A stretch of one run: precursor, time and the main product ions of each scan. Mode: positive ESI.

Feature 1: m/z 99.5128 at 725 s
m=79.0018 h=80, m=88.0045 h=82, m=89.0029 h=77, m=92.9419 h=46, m=96.9874 h=53, m=97.0086 h=999, m=98.0079 h=223

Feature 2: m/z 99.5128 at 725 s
m=78.9988 h=83, m=88.0007 h=278, m=96.0077 h=115, m=97.0094 h=999, m=98.0062 h=462

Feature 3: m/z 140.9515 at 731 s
m=96.9741 h=148, m=113.9630 h=67, m=114.9808 h=64, m=115.9784 h=74, m=116.9725 h=154, m=117.9399 h=111, m=118.9493 h=90, m=121.0729 h=67, m=121.9672 h=97, m=126.9408 h=64, m=128.9573 h=111, m=132.9119 h=77, m=132.9669 h=101, m=133.9734 h=144, m=140.9513 h=999

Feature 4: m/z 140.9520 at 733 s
m=85.9404 h=69, m=112.0711 h=48, m=115.9658 h=39, m=116.9726 h=147, m=121.9536 h=75, m=140.9501 h=999

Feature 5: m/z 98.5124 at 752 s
m=77.9998 h=58, m=84.0046 h=77, m=86.0077 h=69, m=87.0037 h=749, m=95.0123 h=121, m=96.0097 h=999

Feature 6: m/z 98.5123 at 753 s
m=77.9988 h=47, m=86.0065 h=57, m=86.9687 h=57, m=87.0037 h=999, m=87.1182 h=47, m=88.0022 h=36, m=88.0241 h=46, m=96.0096 h=673

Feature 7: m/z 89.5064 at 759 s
m=80.9348 h=52, m=87.0033 h=999, m=87.0839 h=45

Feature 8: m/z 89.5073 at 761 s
m=75.9458 h=38, m=86.0065 h=38, m=87.0036 h=999

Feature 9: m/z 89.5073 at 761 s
m=86.0034 h=73, m=87.0038 h=999

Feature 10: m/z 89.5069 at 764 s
m=78.0007 h=87, m=87.0039 h=999

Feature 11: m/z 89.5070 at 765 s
m=77.9975 h=83, m=86.0054 h=55, m=87.0034 h=999

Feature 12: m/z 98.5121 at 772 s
m=77.9966 h=37, m=87.0041 h=612, m=90.9502 h=58, m=95.0096 h=92, m=96.0091 h=999, m=96.1198 h=83

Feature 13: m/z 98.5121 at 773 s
m=87.0047 h=999, m=90.9478 h=203, m=96.0089 h=427, m=96.9958 h=84, m=97.0068 h=95

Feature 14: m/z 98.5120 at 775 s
m=77.9935 h=256, m=86.0065 h=135, m=87.0050 h=873, m=90.9455 h=52, m=96.0097 h=999

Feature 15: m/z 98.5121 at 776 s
m=87.0057 h=848, m=90.9470 h=330, m=95.0111 h=118, m=96.0096 h=999, m=96.0866 h=127

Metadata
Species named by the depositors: Escherichia coli
Instrument: maXis 4G
Preparation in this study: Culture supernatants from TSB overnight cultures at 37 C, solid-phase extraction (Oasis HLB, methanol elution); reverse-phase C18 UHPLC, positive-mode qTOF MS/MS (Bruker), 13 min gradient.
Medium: tryptic soy broth
Material: culture supernatant
Extract: solid-phase extraction, methanol eluate
Data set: AMG Bloom Attack
